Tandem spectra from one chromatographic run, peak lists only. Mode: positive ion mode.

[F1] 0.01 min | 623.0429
558.018 (27), 541.008 (11), 540.006 (100), 477.988 (35), 475.995 (18), 455.988 (18), 415.970 (12), 413.974 (11), 393.969 (16), 331.950 (9)

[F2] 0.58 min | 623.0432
558.015 (30), 541.005 (10), 540.005 (100), 477.990 (37), 475.989 (15), 455.988 (13), 415.973 (10), 413.976 (7), 393.968 (13), 331.951 (6)

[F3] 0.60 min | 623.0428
558.017 (34), 541.009 (11), 540.006 (100), 477.988 (36), 475.992 (16), 455.987 (17), 415.972 (10), 413.977 (10), 393.969 (17), 331.953 (7)

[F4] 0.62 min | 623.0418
558.015 (30), 541.005 (12), 540.005 (100), 477.988 (43), 475.995 (21), 455.987 (18), 415.971 (13), 413.977 (8), 393.968 (15), 331.952 (9)

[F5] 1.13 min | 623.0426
558.016 (36), 541.009 (14), 540.006 (100), 477.987 (37), 475.993 (14), 455.988 (14), 415.971 (14), 413.973 (12), 393.970 (15), 331.948 (8)

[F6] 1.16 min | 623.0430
558.017 (23), 541.010 (11), 540.006 (100), 477.986 (37), 475.992 (22), 455.987 (15), 415.970 (12), 413.976 (8), 393.969 (15), 351.957 (8)

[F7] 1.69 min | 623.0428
558.016 (29), 541.006 (10), 540.005 (100), 477.987 (34), 475.997 (20), 455.984 (15), 415.973 (9), 413.975 (13), 393.970 (19), 331.951 (7)

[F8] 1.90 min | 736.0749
645.014 (21), 644.010 (100), 622.027 (5), 115.035 (13)

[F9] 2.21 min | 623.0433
558.015 (25), 541.009 (11), 540.006 (100), 477.988 (36), 475.992 (15), 455.988 (14), 415.973 (10), 413.975 (10), 393.967 (14), 331.951 (11)

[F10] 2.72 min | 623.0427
558.016 (32), 541.007 (8), 540.006 (100), 477.989 (31), 475.994 (17), 455.985 (15), 415.970 (10), 413.975 (6), 393.969 (21), 331.951 (11)

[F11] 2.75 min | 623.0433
558.018 (33), 541.010 (11), 540.006 (100), 477.988 (34), 475.995 (18), 457.983 (8), 455.988 (13), 415.973 (12), 413.972 (8), 393.969 (16)

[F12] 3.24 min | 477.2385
226.083 (95), 201.118 (98), 133.970 (100)

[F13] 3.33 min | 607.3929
395.263 (25), 367.269 (13), 297.199 (9), 296.197 (95), 214.125 (7), 213.122 (100), 198.128 (5), 197.127 (63), 169.131 (31), 70.064 (8)

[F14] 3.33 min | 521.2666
364.291 (81), 301.070 (100), 86.096 (85)

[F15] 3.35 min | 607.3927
395.262 (27), 367.268 (8), 298.204 (9), 297.200 (16), 296.196 (95), 214.126 (16), 213.121 (100), 198.132 (8), 197.127 (86), 169.133 (39)

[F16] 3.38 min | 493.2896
464.256 (21), 419.196 (15), 266.085 (19), 265.085 (100), 251.067 (23), 229.201 (26), 155.117 (29), 120.054 (21), 119.047 (23), 112.110 (10)

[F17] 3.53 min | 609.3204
197.127 (100)

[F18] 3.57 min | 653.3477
447.412 (100), 215.135 (84), 169.141 (81)

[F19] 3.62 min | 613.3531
353.184 (82), 197.127 (74), 147.074 (76), 86.095 (100)

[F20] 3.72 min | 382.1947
382.189 (100), 331.220 (8), 313.390 (9), 263.007 (7), 219.021 (8)

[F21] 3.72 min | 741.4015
226.949 (100)

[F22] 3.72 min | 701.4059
644.014 (100), 90.975 (18)

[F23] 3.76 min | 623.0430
558.016 (28), 541.007 (12), 540.005 (100), 477.989 (44), 475.993 (15), 455.989 (16), 415.970 (13), 413.973 (12), 393.969 (19), 289.943 (8)

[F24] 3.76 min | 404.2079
402.185 (97), 380.185 (100), 279.975 (85), 130.065 (89)

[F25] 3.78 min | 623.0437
558.014 (38), 541.007 (9), 540.006 (100), 477.990 (31), 475.994 (13), 455.986 (14), 415.970 (9), 413.978 (9), 393.968 (13), 331.953 (7)

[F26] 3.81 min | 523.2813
521.265 (32), 520.768 (42), 520.255 (100), 460.884 (24), 215.135 (25), 159.063 (26), 133.084 (36)

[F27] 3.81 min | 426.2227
359.098 (100), 214.916 (100)

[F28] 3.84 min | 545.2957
543.286 (59), 542.772 (47), 542.271 (100), 510.251 (30), 452.933 (31), 395.652 (32), 395.081 (29), 133.083 (41)

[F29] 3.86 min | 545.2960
543.785 (19), 543.276 (35), 542.781 (50), 542.274 (100), 378.434 (15), 371.219 (17), 261.136 (16), 89.057 (14), 70.065 (25)

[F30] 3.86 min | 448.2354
385.136 (100), 371.878 (87), 364.711 (85)

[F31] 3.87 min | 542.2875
199.096 (54), 133.083 (100)

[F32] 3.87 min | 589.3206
589.313 (100), 587.306 (6), 586.810 (5), 586.302 (9), 343.132 (5), 288.926 (4)

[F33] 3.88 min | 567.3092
565.295 (30), 564.802 (22), 564.292 (100), 471.882 (10), 349.179 (10), 339.164 (32), 229.165 (11), 137.058 (11), 133.083 (17), 89.059 (11)

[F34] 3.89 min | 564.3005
561.328 (14), 437.231 (15), 287.147 (15), 272.062 (20), 271.058 (100), 199.098 (16), 89.059 (28)

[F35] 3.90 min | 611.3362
609.311 (32), 608.808 (67), 608.314 (100), 590.829 (21), 345.957 (21)

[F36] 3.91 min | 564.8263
500.561 (19), 437.231 (18), 287.148 (21), 271.986 (17), 271.060 (90), 177.112 (40), 151.098 (20), 133.082 (100), 89.058 (28)

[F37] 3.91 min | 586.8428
487.300 (60), 419.240 (67), 89.057 (100)

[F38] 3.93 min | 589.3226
587.305 (29), 586.800 (64), 586.304 (100), 586.047 (12), 456.217 (10), 243.116 (10), 217.100 (9), 177.110 (14), 133.084 (46), 89.060 (11)

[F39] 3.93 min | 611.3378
609.317 (56), 608.818 (74), 608.312 (100), 519.915 (40), 393.203 (40), 331.167 (39), 223.153 (43), 177.110 (89), 156.073 (60), 133.087 (73)

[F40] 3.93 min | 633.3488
631.835 (32), 630.827 (35), 630.334 (100), 133.088 (38)

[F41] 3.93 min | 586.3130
558.016 (50), 460.123 (40), 389.103 (65), 359.171 (47), 305.154 (45), 137.055 (44), 133.084 (100)

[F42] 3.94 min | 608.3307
600.338 (55), 481.262 (49), 437.233 (45), 344.190 (47), 305.156 (80), 133.086 (100)

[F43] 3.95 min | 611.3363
609.825 (12), 609.319 (38), 608.823 (49), 608.319 (100), 463.253 (12), 419.226 (11), 301.074 (11), 287.146 (14), 133.084 (28), 89.059 (21)

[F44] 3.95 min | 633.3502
631.336 (35), 630.834 (39), 630.330 (100), 622.024 (24), 392.274 (19)

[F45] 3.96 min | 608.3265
605.312 (44), 479.821 (46), 330.143 (40), 304.079 (55), 287.151 (59), 261.131 (100), 133.082 (100), 111.040 (42)

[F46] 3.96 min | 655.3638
653.346 (66), 652.840 (100), 622.032 (43)

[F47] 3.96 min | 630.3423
581.888 (50), 187.109 (55), 177.110 (64), 133.083 (100), 89.060 (72)

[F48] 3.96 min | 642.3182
619.813 (42), 619.302 (59), 612.314 (37), 611.832 (100), 611.328 (99), 602.029 (35), 349.180 (28), 177.110 (66), 133.085 (46), 89.057 (53)

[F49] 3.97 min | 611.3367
609.313 (58), 608.819 (74), 608.321 (100), 491.244 (14), 327.203 (16), 269.130 (14), 177.111 (15), 155.068 (19), 133.085 (70), 89.059 (32)

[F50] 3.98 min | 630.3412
622.343 (60), 532.723 (55), 480.362 (46), 327.177 (52), 177.110 (70), 133.085 (100), 89.062 (50), 87.044 (77)

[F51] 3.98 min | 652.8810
622.037 (62), 567.314 (60), 494.916 (71), 452.253 (100), 405.194 (62), 387.193 (80), 369.177 (64), 359.657 (75), 177.109 (87), 133.085 (91)

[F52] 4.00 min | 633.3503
631.837 (15), 631.332 (25), 630.831 (73), 630.329 (100), 622.038 (15), 305.157 (20), 217.108 (16), 177.111 (22), 133.081 (32), 89.059 (30)

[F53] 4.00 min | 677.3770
675.350 (49), 674.861 (79), 674.357 (100), 617.892 (36), 612.904 (28), 558.981 (25), 177.103 (28), 133.082 (43)

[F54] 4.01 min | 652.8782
648.950 (29), 633.322 (30), 622.024 (37), 567.317 (28), 518.292 (40), 369.174 (29), 177.109 (64), 153.088 (27), 133.084 (100), 89.059 (60)

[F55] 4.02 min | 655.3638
653.347 (32), 652.845 (82), 652.343 (100), 644.357 (17), 327.197 (16), 177.113 (29), 144.073 (15), 133.086 (42), 113.060 (16), 89.058 (17)

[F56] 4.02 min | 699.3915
696.889 (36), 696.389 (41), 644.007 (100), 437.246 (34), 226.950 (62), 133.085 (81)

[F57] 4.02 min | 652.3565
567.309 (56), 217.103 (69), 177.110 (59), 173.083 (32), 133.085 (100)

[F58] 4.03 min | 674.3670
674.359 (100), 133.084 (29), 89.058 (61)

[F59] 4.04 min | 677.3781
675.856 (10), 675.357 (23), 674.855 (95), 674.358 (100), 481.263 (12), 177.110 (14), 133.083 (26), 131.067 (16), 89.058 (36), 87.043 (11)

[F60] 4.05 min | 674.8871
666.365 (70), 572.396 (47), 525.292 (41), 481.271 (52), 327.196 (55), 239.146 (47), 221.134 (46), 177.109 (42), 133.086 (81), 89.059 (100)

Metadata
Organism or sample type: Homo sapiens
Mass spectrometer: maXis
Study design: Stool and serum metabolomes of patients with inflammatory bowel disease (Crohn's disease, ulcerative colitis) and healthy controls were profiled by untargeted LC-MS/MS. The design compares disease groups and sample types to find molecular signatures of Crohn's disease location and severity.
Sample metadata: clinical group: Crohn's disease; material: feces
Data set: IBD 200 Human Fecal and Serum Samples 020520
